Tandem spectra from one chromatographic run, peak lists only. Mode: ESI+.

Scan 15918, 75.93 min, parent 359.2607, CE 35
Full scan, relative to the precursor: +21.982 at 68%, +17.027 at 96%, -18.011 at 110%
low abundance (<10%): 173.1222, 178.1517, 232.1565, 237.1562, 306.1568
less abundant (10-50%): 251.0869, 340.2433
abundant (>50%): 341.3077

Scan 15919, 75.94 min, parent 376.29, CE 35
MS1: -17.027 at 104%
low abundance (<10%): 125.0366, 187.2258, 196.9008, 201.1115, 210.9441, 225.2593, 339.3128
less abundant (10-50%): 163.0213, 195.1385, 253.8837, 291.0908, 295.0903, 309.1016, 327.0484, 357.7271
abundant (>50%): 326.3365, 341.1833, 359.1735

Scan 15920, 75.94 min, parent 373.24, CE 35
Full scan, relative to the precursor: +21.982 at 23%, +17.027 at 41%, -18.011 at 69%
low abundance (<10%): 161.0335, 225.8114, 228.8330, 240.9045, 253.1912, 259.9939, 265.2598, 277.2530, 283.9944, 286.8806, 301.2461, 345.7801
less abundant (10-50%): 211.0754, 279.2198, 337.2617
abundant (>50%): 355.1900

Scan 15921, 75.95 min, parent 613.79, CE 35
abundant (>50%): 451.3083, 511.5970

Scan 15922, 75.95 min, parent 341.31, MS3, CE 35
low abundance (<10%): 159.1325, 204.8755, 247.5067, 299.0777
less abundant (10-50%): 233.4392
abundant (>50%): 323.3514

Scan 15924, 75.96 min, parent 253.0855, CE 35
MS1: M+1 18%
low abundance (<10%): 101.0493, 132.9437, 164.9189, 166.1796, 176.9978, 187.0559, 207.2379, 212.1568
less abundant (10-50%): 174.9737, 192.9565, 217.1077, 225.2109, 236.1279, 238.1957
abundant (>50%): 150.9921, 234.9595

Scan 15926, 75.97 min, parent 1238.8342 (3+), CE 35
low abundance (<10%): 1830.6478, 1900.9325, 1926.5001
less abundant (10-50%): 1886.1425, 1895.7444, 1930.6516, 1937.5953, 1946.4088, 1947.8645, 1983.9052, 1985.6954, 1986.7911, 1991.1290, 1992.8236, 1994.7750, 1997.9358
abundant (>50%): 1872.1257, 1970.8661

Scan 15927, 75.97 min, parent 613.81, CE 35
less abundant (10-50%): 395.2895, 443.4393, 553.8121, 562.1727, 568.5339, 574.5850, 586.5659
abundant (>50%): 433.4350, 521.4622, 545.3204, 548.3088, 549.3359, 569.4203, 570.0222, 590.6291, 595.4388, 596.3548, 604.9643

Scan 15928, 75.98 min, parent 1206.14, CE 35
less abundant (10-50%): 489.9876, 567.1036, 637.0920, 649.0027, 990.8038
abundant (>50%): 988.3964, 992.3987

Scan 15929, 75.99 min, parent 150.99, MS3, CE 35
less abundant (10-50%): 66.5077
abundant (>50%): 122.9456

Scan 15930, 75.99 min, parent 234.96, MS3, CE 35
low abundance (<10%): 188.9699
less abundant (10-50%): 80.8985, 110.0533, 146.9734, 151.1941, 158.8043, 163.3124, 199.3176, 205.0696
abundant (>50%): 192.9150, 207.1288, 217.0949

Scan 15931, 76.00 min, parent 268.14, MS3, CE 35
low abundance (<10%): 252.1443
abundant (>50%): 212.0423

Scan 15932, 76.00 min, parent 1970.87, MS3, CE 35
low abundance (<10%): 1845.9514, 1871.5059, 1918.2229, 1929.7122, 1930.8044, 1942.5085, 1954.9629
less abundant (10-50%): 1856.8584, 1868.1189, 1924.2512, 1940.0115, 1957.0579
abundant (>50%): 1927.0437, 1948.0090

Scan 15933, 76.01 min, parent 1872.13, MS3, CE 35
low abundance (<10%): 1741.3481
less abundant (10-50%): 1730.0341, 1807.8898, 1812.2599, 1848.5020
abundant (>50%): 1859.7313

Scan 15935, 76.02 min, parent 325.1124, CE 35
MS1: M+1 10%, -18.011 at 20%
low abundance (<10%): 143.0899, 144.9383, 185.0597, 206.8267, 240.7840, 265.1501
less abundant (10-50%): 102.9922, 162.8841, 271.0843, 287.8714, 307.2496, 315.8301
abundant (>50%): 268.0908, 269.2628, 288.9437

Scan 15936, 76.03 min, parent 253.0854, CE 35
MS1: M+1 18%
low abundance (<10%): 127.1342, 128.8250, 130.0568, 133.1167, 145.0809, 171.1662, 193.2315, 199.0194
less abundant (10-50%): 151.9963, 167.0071, 178.9723, 195.0501, 211.2056, 225.1845, 238.0896
abundant (>50%): 151.0529, 235.1918

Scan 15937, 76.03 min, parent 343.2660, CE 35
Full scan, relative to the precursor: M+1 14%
low abundance (<10%): 181.1965, 307.1814
abundant (>50%): 325.2635

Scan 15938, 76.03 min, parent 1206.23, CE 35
abundant (>50%): 871.2642

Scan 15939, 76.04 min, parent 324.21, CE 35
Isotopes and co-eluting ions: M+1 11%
abundant (>50%): 268.1539

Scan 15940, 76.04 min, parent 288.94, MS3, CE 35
less abundant (10-50%): 247.0951
abundant (>50%): 195.1388, 271.2518

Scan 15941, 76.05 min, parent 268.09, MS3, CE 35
abundant (>50%): 212.1309

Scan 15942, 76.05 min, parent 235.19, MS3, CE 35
less abundant (10-50%): 107.1612, 110.7871, 151.1756, 174.9783
abundant (>50%): 188.9775, 217.0482

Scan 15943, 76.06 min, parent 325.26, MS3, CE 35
low abundance (<10%): 154.7286, 169.1096, 185.1164, 195.2207, 227.3123, 243.1407, 279.1090, 289.4261
less abundant (10-50%): 137.1265, 171.2704, 183.1854, 197.0897, 204.9193, 211.0176, 225.1570, 269.2887
abundant (>50%): 247.2117, 307.2717

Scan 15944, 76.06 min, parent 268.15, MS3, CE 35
low abundance (<10%): 196.1243, 252.2331
abundant (>50%): 212.1117

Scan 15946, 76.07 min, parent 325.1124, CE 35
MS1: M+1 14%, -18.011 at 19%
low abundance (<10%): 162.8992, 236.7832, 253.0266, 279.0363, 279.9537, 297.2655
less abundant (10-50%): 144.8698, 258.7587, 269.2426, 271.0357, 307.1675
abundant (>50%): 268.1879, 288.8523

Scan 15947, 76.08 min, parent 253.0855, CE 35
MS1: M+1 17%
low abundance (<10%): 123.0913, 125.0647, 128.8628, 166.9885, 170.0316, 179.1942, 183.0320, 189.0000, 207.1199, 250.9960
less abundant (10-50%): 146.9050, 162.8150, 192.9600, 217.0439, 225.0422, 237.9092
abundant (>50%): 151.0208, 235.1651

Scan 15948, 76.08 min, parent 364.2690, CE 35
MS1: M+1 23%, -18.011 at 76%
low abundance (<10%): 124.9164, 195.0914
less abundant (10-50%): 113.0234, 173.0648, 201.0183, 203.1045, 269.9827, 273.9902, 274.9316, 275.9488, 277.1744, 303.9538, 305.3131, 322.7296, 347.1781, 348.8721, 355.7351
abundant (>50%): 345.9717

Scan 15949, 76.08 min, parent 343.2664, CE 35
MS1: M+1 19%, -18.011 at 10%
abundant (>50%): 325.2617

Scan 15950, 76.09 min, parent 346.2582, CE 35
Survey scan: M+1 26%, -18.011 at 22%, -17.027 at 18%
low abundance (<10%): 183.0135, 183.8750, 298.1443, 311.1522
less abundant (10-50%): 163.1344, 188.9451, 233.2267, 243.1830, 254.1890, 269.1902, 291.9552, 295.2357
abundant (>50%): 235.0947, 275.2822, 293.1277, 328.2402, 328.9517

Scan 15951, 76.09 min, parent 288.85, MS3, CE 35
abundant (>50%): 259.2491

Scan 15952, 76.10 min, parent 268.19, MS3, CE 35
low abundance (<10%): 212.9853, 252.2060
abundant (>50%): 212.0583

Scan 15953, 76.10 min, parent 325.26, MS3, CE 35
low abundance (<10%): 95.1228, 96.9370, 154.9768, 181.0377, 185.0524, 197.2534, 223.0772, 227.0616, 237.3943, 243.0646, 251.2791
less abundant (10-50%): 109.0929, 135.1919, 146.8739, 183.1158, 225.0267
abundant (>50%): 247.2449, 307.2842

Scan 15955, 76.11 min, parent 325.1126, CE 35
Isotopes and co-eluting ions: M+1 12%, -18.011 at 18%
low abundance (<10%): 144.8122, 198.8814, 212.1278, 223.1362, 279.0674, 280.2635
less abundant (10-50%): 162.7953, 246.8397, 271.1477, 307.1527
abundant (>50%): 268.1678, 269.2679, 289.0239

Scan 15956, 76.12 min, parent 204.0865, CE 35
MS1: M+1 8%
low abundance (<10%): 149.9745
less abundant (10-50%): 95.9239, 125.9917, 137.9776, 143.9346, 156.0179, 186.0435
abundant (>50%): 113.9357, 167.9397

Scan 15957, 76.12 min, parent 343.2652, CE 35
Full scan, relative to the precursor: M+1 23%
abundant (>50%): 325.2475

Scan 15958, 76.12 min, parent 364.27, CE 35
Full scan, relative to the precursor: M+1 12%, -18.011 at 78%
low abundance (<10%): 169.0146, 174.9918, 191.0662, 222.8914, 227.1661, 235.1828, 250.8830, 306.3828
less abundant (10-50%): 151.1101, 197.0564, 203.1028, 274.2388, 275.1763, 298.8853, 328.8776, 334.1979, 347.2692
abundant (>50%): 346.1017

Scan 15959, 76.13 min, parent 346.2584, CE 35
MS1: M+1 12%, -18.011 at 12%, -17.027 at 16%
less abundant (10-50%): 126.9685, 168.1355, 184.9507, 198.8218, 235.1596, 241.1013, 293.1727, 315.0540, 316.1954, 318.3311, 344.2263
abundant (>50%): 148.9653, 173.1468, 184.0109, 256.2898, 310.7133, 328.3374, 328.9813

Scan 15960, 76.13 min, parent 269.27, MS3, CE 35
low abundance (<10%): 253.2056
less abundant (10-50%): 212.1232
abundant (>50%): 213.1969

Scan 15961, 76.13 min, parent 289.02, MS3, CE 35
less abundant (10-50%): 126.9745, 222.9265, 253.2228, 270.6465
abundant (>50%): 271.4022

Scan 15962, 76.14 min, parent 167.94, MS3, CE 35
less abundant (10-50%): 98.0283, 127.0877, 137.9151, 139.8889
abundant (>50%): 109.9979, 126.0161, 150.0293

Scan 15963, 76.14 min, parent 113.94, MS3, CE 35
low abundance (<10%): 72.3770
abundant (>50%): 95.9283

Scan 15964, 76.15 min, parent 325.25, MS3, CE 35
low abundance (<10%): 96.7992, 129.1599, 148.9078, 185.0063, 195.1433, 207.1233, 219.0603, 228.5330, 233.3749, 238.1343
less abundant (10-50%): 152.9555, 169.0381, 171.1267, 215.1768, 223.1081, 279.2100
abundant (>50%): 247.1807, 307.1821

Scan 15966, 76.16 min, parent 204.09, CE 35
low abundance (<10%): 127.0564
less abundant (10-50%): 95.9505, 125.9715, 137.9819, 143.9361, 149.8249, 156.0426, 186.0483
abundant (>50%): 113.9812, 167.8961

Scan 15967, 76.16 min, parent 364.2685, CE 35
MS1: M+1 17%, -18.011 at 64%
less abundant (10-50%): 122.8894, 127.1460, 134.9940, 181.0219, 185.1241, 223.2264, 232.9240, 259.3169, 274.0638, 275.2482, 319.1955, 328.8277, 333.0835, 336.0630, 346.9992, 354.9099
abundant (>50%): 203.1378, 345.9116

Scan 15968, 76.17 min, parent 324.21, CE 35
abundant (>50%): 268.2308

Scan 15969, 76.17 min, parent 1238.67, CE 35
abundant (>50%): 1142.5768

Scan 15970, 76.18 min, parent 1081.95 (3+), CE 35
less abundant (10-50%): 1766.6130, 1826.8483, 1832.8209, 1852.2474, 1910.7770, 1924.4625, 1936.3801, 1937.4260, 1946.4303, 1948.5955, 1967.6633, 1975.5299, 1986.3801, 1989.9597, 1995.4021
abundant (>50%): 1889.6896, 1973.7401, 1992.0745

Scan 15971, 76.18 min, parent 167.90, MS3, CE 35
low abundance (<10%): 121.8437, 123.9300, 138.0842, 140.1668
less abundant (10-50%): 126.9012
abundant (>50%): 109.9470, 125.9612, 150.0663

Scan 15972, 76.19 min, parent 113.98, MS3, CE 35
abundant (>50%): 95.9389

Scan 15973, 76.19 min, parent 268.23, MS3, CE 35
low abundance (<10%): 252.2006
abundant (>50%): 212.0541

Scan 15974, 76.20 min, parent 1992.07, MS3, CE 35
low abundance (<10%): 1749.4048, 1776.8264, 1858.4802, 1885.5286, 1921.8333, 1972.9128, 1987.8196
less abundant (10-50%): 1803.2075, 1919.8840, 1946.7695, 1957.7791, 1979.7864, 1980.6140, 1982.6677, 1983.4001, 1984.1707, 1992.0962
abundant (>50%): 1962.4121

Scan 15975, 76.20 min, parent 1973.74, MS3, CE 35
less abundant (10-50%): 1805.4209, 1843.2812, 1880.0679, 1910.6838, 1914.9553, 1916.8367, 1922.8337, 1928.0242, 1937.5110, 1939.8943, 1957.0303, 1960.6006, 1962.0125, 1969.4246
abundant (>50%): 1955.5720, 1958.7239, 1964.5647, 1966.7185

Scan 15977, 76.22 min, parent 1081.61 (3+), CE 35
less abundant (10-50%): 1837.5826, 1851.0138, 1887.0256, 1889.5774, 1928.5619, 1936.8801, 1972.1864, 1981.1317, 1983.7499, 1984.6090, 1993.9241, 1996.9865
abundant (>50%): 1832.5115, 1885.6185, 1888.7086, 1922.4690, 1978.5509, 1996.3376

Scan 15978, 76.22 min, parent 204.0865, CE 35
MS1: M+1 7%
low abundance (<10%): 150.0941
less abundant (10-50%): 125.9864, 137.9396, 143.9490, 156.0235, 186.1037
abundant (>50%): 113.9591, 167.9068

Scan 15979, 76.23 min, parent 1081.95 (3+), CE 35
low abundance (<10%): 1936.3458, 1944.8187, 1998.4807
less abundant (10-50%): 1804.1508, 1938.5812, 1958.4247, 1961.9944, 1965.2841, 1967.2733, 1968.7809, 1969.7809, 1977.1810, 1978.4142, 1983.0959, 1987.1282, 1987.7961
abundant (>50%): 1932.8944, 1999.7463

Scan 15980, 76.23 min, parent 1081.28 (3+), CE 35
less abundant (10-50%): 1817.5632, 1865.7550, 1882.9266, 1910.3063, 1959.6072, 1968.7786, 1982.5707, 1983.2604, 1992.9984, 1994.4636, 1998.7185
abundant (>50%): 1875.8475, 1905.5494, 1927.7087, 1965.0050, 1967.5847, 1975.6721, 1989.5554

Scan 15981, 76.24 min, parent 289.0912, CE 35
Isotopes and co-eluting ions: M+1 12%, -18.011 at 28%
low abundance (<10%): 108.8421, 123.0609, 140.8372, 175.1643, 199.1296, 207.1978, 225.0367, 235.2791
less abundant (10-50%): 144.9372, 189.1598, 192.9203, 199.9846, 223.1352, 242.8574, 280.3297
abundant (>50%): 126.8478, 253.1159, 271.1282

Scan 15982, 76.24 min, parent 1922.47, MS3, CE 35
low abundance (<10%): 1799.0415, 1863.9705, 1871.1086, 1876.8103, 1894.9915, 1908.2534, 1914.2969
less abundant (10-50%): 1661.9006, 1832.0789, 1847.2239, 1874.6675, 1896.6462, 1905.5593, 1907.4563, 1913.6699
abundant (>50%): 1862.0093, 1866.5725, 1879.6711

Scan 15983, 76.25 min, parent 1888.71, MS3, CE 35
low abundance (<10%): 1720.5052, 1768.8650, 1803.6342, 1867.2277, 1873.5712
less abundant (10-50%): 1830.8441, 1839.8973
abundant (>50%): 1886.3619

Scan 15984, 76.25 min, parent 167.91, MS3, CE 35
low abundance (<10%): 83.9735, 109.1069, 121.9503, 126.9164, 140.0653
less abundant (10-50%): 137.5227, 138.1296, 141.1124
abundant (>50%): 110.0319, 126.0467, 150.0904

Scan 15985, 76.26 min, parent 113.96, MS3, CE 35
abundant (>50%): 95.9205

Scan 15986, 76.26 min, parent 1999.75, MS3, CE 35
less abundant (10-50%): 1869.5200, 1885.5933, 1900.8865, 1936.7532, 1938.2783, 1942.8481, 1944.8804, 1957.7234, 1959.1975, 1968.2454, 1976.9116, 1977.8513, 1981.3684, 1985.8840, 1986.7451, 1990.9524
abundant (>50%): 1946.7368, 1992.4333

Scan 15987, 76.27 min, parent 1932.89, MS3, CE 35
low abundance (<10%): 1858.1001, 1864.3809, 1872.3574, 1883.4060, 1887.4307, 1919.1350
less abundant (10-50%): 1780.3433, 1833.3914, 1902.5942, 1913.6248, 1915.4861, 1924.7737
abundant (>50%): 1910.3020, 1916.9856

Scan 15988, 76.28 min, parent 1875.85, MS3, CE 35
less abundant (10-50%): 682.1505, 1473.6003, 1722.0040, 1766.2406, 1832.3983, 1847.7521, 1848.8820, 1855.6530, 1858.6267, 1859.2396, 1863.1910, 1868.3099, 1872.3190
abundant (>50%): 1825.5538, 1837.3422, 1845.8799, 1846.7211, 1865.6783

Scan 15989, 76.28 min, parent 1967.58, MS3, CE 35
less abundant (10-50%): 1715.9524, 1858.3281, 1879.8494, 1884.9436, 1893.0122, 1894.8501, 1898.8904, 1906.1487, 1931.0857, 1938.9641, 1947.3142, 1954.2800
abundant (>50%): 1914.1453, 1919.4983, 1948.2231, 1959.4158, 1965.0535, 1965.8398

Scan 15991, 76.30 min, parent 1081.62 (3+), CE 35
low abundance (<10%): 1915.3845, 1933.0753, 1968.2483, 1969.3060, 1980.9446, 1998.4480
less abundant (10-50%): 1909.3712, 1943.6658, 1957.4158, 1960.1249, 1962.8967, 1965.6218, 1967.6481, 1976.0577, 1983.3065, 1987.5038, 1997.3016
abundant (>50%): 1990.7462

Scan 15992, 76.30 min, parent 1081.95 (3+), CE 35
less abundant (10-50%): 1002.6375, 1051.5300, 1883.2063, 1895.6010, 1942.3732, 1950.5502, 1957.1033, 1961.0861, 1965.9877, 1983.1697, 1990.5699, 1996.5592, 1997.6384
abundant (>50%): 1925.9308, 1953.3484, 1961.8973, 1963.3949, 1992.6420

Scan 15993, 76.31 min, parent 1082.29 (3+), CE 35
less abundant (10-50%): 1843.6522, 1854.8112, 1870.8473, 1898.1243, 1930.3236, 1937.0126, 1941.8126, 1947.9861, 1959.2883, 1962.5447, 1973.8685, 1979.2699, 1980.2590, 1982.6771, 1986.4828, 1989.6544, 1996.6121
abundant (>50%): 1997.5154

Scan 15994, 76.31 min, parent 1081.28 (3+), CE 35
low abundance (<10%): 1921.3073, 1936.9984, 1939.1710, 1989.0284
less abundant (10-50%): 1874.7415, 1925.0035, 1948.5413, 1951.0779, 1956.5004, 1959.0618, 1964.9432, 1975.8163, 1984.8069, 1991.3835, 1992.2307, 1997.5775
abundant (>50%): 1945.4152, 1972.5336

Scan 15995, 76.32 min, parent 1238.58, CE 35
less abundant (10-50%): 372.4005, 1199.7900, 1201.6941
abundant (>50%): 996.5319, 1093.5378, 1187.3099

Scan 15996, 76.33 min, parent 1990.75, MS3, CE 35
less abundant (10-50%): 1887.3542, 1936.0789, 1947.5168, 1961.4451, 1966.9958, 1973.4099, 1976.3787, 1977.1230, 1979.5752, 1980.9690, 1982.3308, 1983.7292, 1984.4241
abundant (>50%): 1881.3472, 1932.2407, 1945.2551, 1964.8469, 1975.3103

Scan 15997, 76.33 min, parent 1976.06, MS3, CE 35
low abundance (<10%): 1816.0479, 1879.4917, 1928.4241, 1938.7454, 1948.8562, 1950.1902, 1962.9978, 1973.6125
less abundant (10-50%): 1835.0881, 1886.4900, 1903.7373, 1906.3425, 1936.3081, 1946.1726, 1959.8040, 1966.8401, 1968.1023
abundant (>50%): 1971.9880

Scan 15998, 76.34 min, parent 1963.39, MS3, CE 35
low abundance (<10%): 1839.2991, 1949.0996
less abundant (10-50%): 1767.1638, 1867.9675, 1870.8433, 1883.1338, 1887.1897, 1918.8879, 1923.9783, 1933.2605, 1936.2209, 1943.4133, 1951.6575, 1952.4963, 1960.1250, 1961.3528
abundant (>50%): 1856.5842, 1917.0852

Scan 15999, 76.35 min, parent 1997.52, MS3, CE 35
low abundance (<10%): 1986.8994, 1991.2712, 1995.3550
less abundant (10-50%): 1864.1978, 1877.6609, 1905.4766, 1909.9197, 1914.6565, 1927.2151, 1935.4341, 1940.8462, 1968.9211, 1983.8567, 1985.8718, 1989.3147
abundant (>50%): 1959.6003, 1973.4773, 1978.4897

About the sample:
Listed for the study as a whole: food metagenome, blank sample
Instrument: LTQ-FT (Thermo Fisher Scientific)
Sample: organism: food metagenome; food: Honey
Study: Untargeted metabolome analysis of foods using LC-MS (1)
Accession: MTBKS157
